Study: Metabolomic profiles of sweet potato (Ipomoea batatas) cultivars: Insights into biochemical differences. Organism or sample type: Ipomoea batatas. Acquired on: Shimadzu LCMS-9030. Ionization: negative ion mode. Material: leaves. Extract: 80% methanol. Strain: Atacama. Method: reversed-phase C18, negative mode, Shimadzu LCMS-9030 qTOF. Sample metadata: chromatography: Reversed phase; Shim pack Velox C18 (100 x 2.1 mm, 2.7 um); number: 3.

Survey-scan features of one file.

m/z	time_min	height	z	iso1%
354.5402	3.24	9.6e2	-	-
379.5443	3.24	1.5e3	-	-
721.1630	3.24	1.5e3	-	-
352.0770	3.24	1.2e3	-	-
353.5985	3.25	1.9e3	-	-
709.0510	3.25	1.8e3	2	44
354.2084	3.25	1.7e3	-	-
353.9233	3.25	1.1e3	-	-
708.9596	3.25	2.8e3	-	-
353.7662	3.25	1.7e3	-	-
707.6859	3.25	1.4e3	-	-
707.9596	3.25	1.3e3	-	-
707.9432	3.26	1.9e3	-	-
750.1589	3.26	1.3e3	-	-
498.0101	3.26	1.1e3	-	-
709.5337	3.26	1.1e3	-	-
707.0421	3.26	1.1e3	-	-
443.0836	3.27	3.3e3	-	-
707.5532	3.27	1.0e3	2	86
353.5540	3.27	2.4e3	-	-
751.1492	3.27	1.9e3	-	-
708.0934	3.27	1.8e3	-	-
407.0076	3.28	1.4e3	-	-
567.5833	3.28	1.1e3	-	-
707.8953	3.28	1.1e3	-	-
454.0156	3.28	1.7e3	-	-
708.0104	3.28	1.5e3	-	-
353.7210	3.28	1.3e3	-	-
707.8588	3.29	1.0e3	-	-
707.3825	3.29	1.4e3	2	65
633.1489	3.29	1.2e3	-	-
452.0054	3.30	3.9e3	-	-
707.3711	3.30	1.2e3	-	-
467.1237	3.31	1.6e3	-	-
383.0081	3.31	1.4e3	-	-
484.1041	3.31	1.2e3	-	-
707.8120	3.31	1.1e3	-	-
376.0735	3.32	2.0e3	-	-
633.1517	3.32	1.3e3	-	-
728.1564	3.32	3.2e3	-	-
351.0726	3.32	3.0e3	-	-
353.4847	3.32	1.1e3	-	-
411.0471	3.32	3.2e3	1	24
443.0577	3.32	2.6e3	-	-
391.0439	3.33	1.3e3	-	-
367.1037	3.33	1.2e3	-	-
683.1870	3.33	1.2e3	-	-
191.0158	3.34	4.1e3	-	-
353.2241	3.34	9.7e2	-	-
303.0545	3.35	2.8e3	1	20
599.1992	3.36	1.1e3	-	-
423.0895	3.36	2.0e3	-	-
416.0840	3.36	1.1e3	-	-
503.1408	3.36	1.1e3	-	-
547.1099	3.36	9.6e2	-	-
467.1599	3.37	4.3e3	1	28
556.1684	3.37	1.5e3	-	-
579.2301	3.37	1.0e3	-	-
486.9994	3.37	1.0e3	-	-
455.1026	3.38	2.9e3	1	24
805.2067	3.38	9.7e2	-	-
511.1094	3.39	9.7e2	-	-
509.1308	3.39	1.1e3	-	-
443.1928	3.40	2.8e3	-	-
411.1274	3.40	1.3e3	-	-
427.0883	3.41	1.8e3	-	-
459.1514	3.41	1.7e3	-	-
357.1193	3.41	1.5e3	-	-
409.0758	3.42	2.7e3	-	-
717.1664	3.42	1.8e3	1	41
157.0504	3.42	1.6e3	-	-
429.1442	3.42	1.2e3	-	-
570.1234	3.42	1.1e3	-	-
399.0446	3.42	1.1e3	-	-
511.1462	3.42	2.9e3	1	30
337.0932	3.42	1.1e3	-	-
293.1243	3.42	1.0e3	-	-
466.0204	3.43	2.4e3	-	-
473.1299	3.43	9.9e2	-	-
705.0999	3.43	1.8e3	1	35
429.0141	3.43	9.8e2	-	-
467.0159	3.44	2.1e3	-	-
343.0915	3.44	1.9e3	-	-
501.1322	3.44	1.1e3	-	-
315.1089	3.45	1.2e3	-	-
467.1233	3.46	2.9e3	-	-
657.1657	3.46	1.6e3	-	-
669.1492	3.46	1.6e3	-	-
305.0196	3.46	1.0e3	-	-
436.0131	3.47	1.5e3	-	-
305.3129	3.47	1.3e3	-	-
309.0739	3.47	1.2e3	-	-
595.1322	3.47	1.0e3	-	-
655.1123	3.47	2.2e3	-	-
513.9308	3.47	2.1e3	-	-
664.0602	3.47	2.0e3	-	-
515.9274	3.47	2.0e3	-	-
305.6399	3.47	1.4e3	-	-
429.9354	3.48	2.3e3	-	-
395.0399	3.48	1.6e3	-	-
306.1986	3.48	1.5e3	2	53
431.9331	3.48	1.4e3	-	-
306.1758	3.48	1.3e3	3	63
305.3874	3.48	1.2e3	-	-
305.3503	3.48	2.1e3	-	-
305.2960	3.48	2.1e3	-	-
370.0863	3.48	2.0e3	-	-
665.0666	3.48	1.8e3	1	44
305.5254	3.48	1.6e3	-	-
697.1428	3.48	1.5e3	-	-
195.8111	3.48	1.3e3	-	-
305.8469	3.48	1.2e3	-	-
306.3436	3.48	1.2e3	-	-
389.0225	3.48	1.0e3	-	-
421.9976	3.48	9.8e2	-	-
306.5872	3.48	9.8e2	-	-
404.9955	3.49	1.8e3	-	-
305.5023	3.49	1.7e3	-	-
305.7019	3.49	1.6e3	-	-
961.1907	3.49	1.5e3	-	-
197.8079	3.49	1.3e3	-	-
306.2202	3.49	1.3e3	-	-
305.8670	3.49	1.2e3	-	-
207.0509	3.49	1.1e3	-	-
306.6125	3.49	1.0e3	-	-
305.5989	3.49	2.3e3	-	-
305.4618	3.49	2.2e3	-	-
305.4140	3.49	2.1e3	1	34
305.6379	3.49	1.6e3	-	-
649.1016	3.49	1.5e3	-	-
306.2578	3.49	1.3e3	-	-
305.9678	3.49	1.2e3	3	92
631.1340	3.49	9.9e2	-	-
305.4388	3.49	2.7e3	1	29
675.1603	3.49	2.5e3	1	36
305.7204	3.49	1.7e3	-	-
225.0608	3.50	1.5e3	-	-
306.3675	3.50	1.2e3	-	-
306.5312	3.50	1.0e3	-	-
225.1131	3.50	9.8e2	-	-
477.9534	3.50	4.1e3	1	28
371.0974	3.50	2.1e3	-	-
662.1304	3.50	1.7e3	-	-
441.9762	3.50	1.6e3	-	-
463.1461	3.50	2.1e3	-	-
713.0830	3.50	1.2e3	-	-
306.2801	3.50	1.0e3	2	37
841.2104	3.51	1.6e3	-	-
964.2349	3.51	1.4e3	1	59
712.0779	3.51	1.7e3	-	-
697.1181	3.51	1.3e3	-	-
457.1357	3.51	1.3e3	-	-
786.1582	3.52	1.5e3	-	-
515.1216	3.52	1.5e3	-	-
671.1506	3.52	1.1e3	-	-
703.1322	3.52	2.0e3	1	52
305.5418	3.52	1.2e3	-	-
305.0116	3.52	1.7e3	-	-
411.0470	3.52	1.1e3	-	-
979.2380	3.53	4.1e3	1	50
354.4106	3.53	1.0e3	-	-
467.1575	3.53	9.6e2	-	-
353.5547	3.53	1.2e3	-	-
680.1401	3.53	1.0e3	-	-
785.1541	3.54	3.2e3	-	-
452.0051	3.54	2.9e3	-	-
760.0964	3.54	2.1e3	1	55
751.1464	3.54	1.6e3	-	-
453.0131	3.54	3.6e3	1	32
435.0702	3.54	2.5e3	1	30
393.1773	3.54	1.3e3	-	-
461.1658	3.54	1.0e3	-	-
354.2316	3.54	1.0e3	3	91
951.2427	3.54	3.2e3	1	56
451.0611	3.55	4.2e3	-	-
557.1523	3.55	1.2e3	-	-
473.0435	3.55	1.1e3	-	-
772.2036	3.55	2.0e3	1	37
715.1708	3.55	1.8e3	1	50
357.0824	3.55	1.3e3	-	-
465.0741	3.55	1.2e3	-	-
335.0774	3.55	3.7e3	1	29
733.1594	3.55	2.4e3	-	-
443.0580	3.55	1.2e3	-	-
353.4843	3.55	1.2e3	-	-
437.0412	3.55	1.1e3	-	-
382.1149	3.56	3.5e3	1	25
423.0933	3.56	1.2e3	-	-
601.1410	3.56	1.2e3	-	-
400.0759	3.56	9.6e2	-	-
613.1355	3.56	2.2e3	-	-
734.1916	3.56	1.3e3	-	-
267.0668	3.56	9.7e2	-	-
505.1050	3.56	9.7e2	-	-
515.1394	3.56	4.0e3	-	-
447.0635	3.56	1.6e3	-	-
721.1618	3.56	1.3e3	-	-
404.1504	3.57	3.7e3	-	-
223.0285	3.57	2.7e3	-	-
385.1506	3.57	2.0e3	-	-
